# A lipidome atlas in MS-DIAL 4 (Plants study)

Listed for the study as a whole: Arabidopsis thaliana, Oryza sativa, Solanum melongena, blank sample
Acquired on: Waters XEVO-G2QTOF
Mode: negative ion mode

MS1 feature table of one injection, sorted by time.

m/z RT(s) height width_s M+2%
481.2649 88 4.5e2 1 -
159.9771 88 3.3e2 3 -
124.0516 88 2.5e2 3 -
162.8370 88 2.8e2 2 -
102.9497 88 2.4e2 3 -
263.8871 89 2.7e2 2 -
145.9297 89 2.7e2 5 -
448.0948 89 3.0e2 3 -
187.9429 89 3.2e2 5 -
362.2911 89 2.6e2 2 -
159.9729 89 2.4e2 3 -
450.0886 90 3.8e2 1 -
116.9290 90 3.3e2 7 -
195.8123 90 3.2e2 2 -
110.0347 90 2.8e2 2 -
146.9606 90 3.1e2 1 -
144.8818 90 2.8e2 5 -
320.7149 90 3.8e2 4 -
576.3095 90 3.5e2 4 -
99.9251 90 2.4e2 5 -
231.9306 90 2.3e2 2 -
160.8389 90 2.3e2 3 -
299.8684 90 3.7e2 3 -
210.9498 90 3.2e2 3 -
205.8414 90 3.1e2 4 -
146.9386 91 3.6e2 4 -
189.8589 91 2.7e2 2 -
549.2952 91 3.5e2 2 -
357.8779 91 2.6e2 3 -
259.8221 92 2.6e2 2 -
399.9290 92 2.6e2 1 -
206.9743 92 3.6e2 5 -
297.8727 92 2.8e2 2 -
160.8445 92 2.4e2 1 -
182.8361 92 2.3e2 2 -
124.0538 93 3.1e2 3 -
125.8731 93 2.8e2 5 -
115.9219 93 2.3e2 1 -
261.8950 93 4.0e2 1 -
551.2890 93 3.4e2 2 -
320.7191 93 4.9e2 2 -
146.9683 93 3.0e2 5 -
162.8388 94 3.6e2 2 -
359.8779 94 2.8e2 2 -
231.9338 94 3.3e2 2 -
129.9366 94 3.3e2 4 -
189.8585 94 2.6e2 2 -
178.9783 94 3.4e2 5 -
564.3272 95 4.8e2 3 -
144.8807 95 4.0e2 3 -
549.2916 95 4.0e2 3 -
159.9779 95 3.1e2 5 -
560.3190 95 5.1e2 2 -
134.0368 95 2.6e2 3 -
271.9254 95 2.3e2 3 -
448.2548 95 3.2e2 3 -
299.8624 95 3.0e2 4 -
123.0560 95 2.7e2 3 -
297.8697 96 4.4e2 2 -
146.9354 96 3.7e2 2 -
148.0524 96 3.0e2 1 -
229.8760 96 3.0e2 5 -
243.9034 96 2.7e2 1 -
303.9347 96 3.6e2 4 -
324.7129 96 3.0e2 2 -
477.2826 96 3.7e2 2 -
483.2722 96 3.5e2 3 -
146.9380 96 3.4e2 6 -
401.9266 96 2.3e2 5 -
195.8124 97 4.3e2 2 -
197.8067 97 4.8e2 4 -
341.0499 97 2.3e2 3 -
357.8716 97 2.8e2 2 -
476.2827 98 6.6e2 5 -
206.9754 98 3.7e2 2 -
339.9184 98 2.4e2 2 -
837.4641 98 6.0e2 3 -
144.8787 98 4.3e2 2 -
299.8654 98 3.2e2 2 -
195.8087 98 2.9e2 5 -
258.9013 98 2.5e2 3 -
961.4611 98 2.4e2 2 -
564.3272 99 5.2e2 2 -
101.9353 99 4.2e2 5 -
838.4770 99 3.4e2 2 -
341.9123 99 2.6e2 3 -
231.9302 99 2.4e2 3 -
142.8809 99 2.3e2 2 -
200.8564 99 3.2e2 2 -
199.8038 99 3.0e2 4 -
145.9289 99 2.3e2 5 -
864.4755 99 4.1e2 3 -
256.9534 99 3.5e2 4 -
206.9712 99 3.1e2 5 -
564.3342 100 4.3e2 4 -
160.8408 100 3.0e2 2 -
263.8910 100 3.6e2 5 -
178.9794 100 3.0e2 2 -
178.9750 100 2.6e2 2 -
195.8108 100 2.6e2 3 -
798.5284 101 3.1e2 2 -
136.0486 101 2.6e2 3 -
305.9323 101 2.4e2 2 -
780.5208 101 6.8e2 4 -
303.9440 101 4.2e2 3 -
768.4528 102 2.5e2 2 -
223.8411 102 3.4e2 4 -
187.8615 102 2.6e2 3 -
206.9717 103 3.5e2 4 -
159.9815 103 2.4e2 4 -
106.0384 103 3.7e2 2 -
146.9635 103 2.3e2 4 -
210.9440 103 2.3e2 2 -
259.8171 104 4.4e2 3 -
159.9757 104 4.2e2 5 -
146.9348 104 2.9e2 2 -
476.2771 104 4.4e2 1 -
178.9780 104 3.4e2 2 -
399.9244 104 4.4e2 4 -
162.8371 104 3.0e2 5 -
228.9617 104 2.5e2 1 -
699.3818 104 5.1e2 3 -
160.8392 104 3.5e2 1 -
106.0419 104 2.3e2 3 -
164.8348 105 3.2e2 1 -
216.8788 105 2.5e2 2 -
297.8720 106 3.8e2 4 -
199.8059 106 2.6e2 2 -
146.9662 106 2.3e2 1 -
231.9316 106 3.0e2 2 -
146.9409 106 2.9e2 2 -
339.9218 106 2.7e2 2 -
320.7140 106 3.3e2 2 -
123.0549 107 3.2e2 3 -
144.8814 107 3.0e2 7 -
159.9793 107 4.3e2 2 -
261.8938 107 5.0e2 2 -
178.9785 107 2.6e2 2 -
210.9505 107 2.3e2 4 -
341.9175 107 2.2e2 4 -
145.9244 107 2.8e2 3 -
129.9355 107 2.5e2 8 -
341.0487 108 6.0e2 1 -
195.8093 108 4.7e2 2 -
125.8722 108 2.4e2 1 -
261.7768 108 2.4e2 3 -
561.3341 108 3.7e2 3 -
127.0495 108 2.7e2 3 -
159.9754 109 3.8e2 1 -
317.8317 109 2.6e2 2 -
231.9345 109 2.6e2 1 -
187.9397 109 2.7e2 2 -
359.8827 109 2.6e2 2 -
318.0712 109 2.2e2 2 -
328.0967 109 3.5e2 2 -
178.9750 110 2.4e2 3 -
200.8596 110 2.5e2 2 -
322.7157 110 4.1e2 10 -
261.8980 111 3.8e2 3 -
136.0457 111 2.6e2 3 -
315.8348 111 2.5e2 4 -
123.0570 111 3.6e2 2 -
561.3282 111 3.5e2 1 -
869.4668 111 2.4e2 1 -
148.0513 111 3.6e2 2 -
110.0350 111 2.6e2 3 -
299.0019 112 3.7e2 3 -
195.8131 112 3.4e2 4 -
124.0534 112 2.3e2 3 -
136.0503 112 4.6e2 5 -
317.8304 112 4.2e2 2 -
369.0921 112 3.0e2 4 -
231.9344 112 2.8e2 2 -
613.2337 112 6.9e2 3 -
370.0816 112 3.1e2 3 -
379.1103 112 2.2e2 2 -
395.1194 112 4.8e2 2 -
410.0277 112 4.5e2 4 -
187.9417 112 2.7e2 3 -
663.4326 112 2.5e2 4 -
472.0379 113 5.8e2 3 -
582.2995 113 5.5e2 3 -
645.2235 113 2.5e2 2 -
200.8557 113 2.2e2 3 -
412.0266 113 6.2e2 3 -
470.0325 113 4.9e2 2 -
370.0877 113 3.7e2 3 -
397.1173 113 2.2e2 5 -
561.3329 114 2.7e2 2 -
369.0841 114 2.3e2 3 -
420.0603 114 2.4e2 3 -
130.0408 114 2.3e2 6 -
189.8570 114 2.3e2 3 -
159.9762 115 4.6e2 4 -
449.2619 115 3.4e2 3 -
357.8786 115 2.3e2 2 -
841.4772 115 2.2e2 3 -
387.2293 115 3.8e2 3 -
231.9290 115 3.2e2 3 -
146.9383 115 2.9e2 5 -
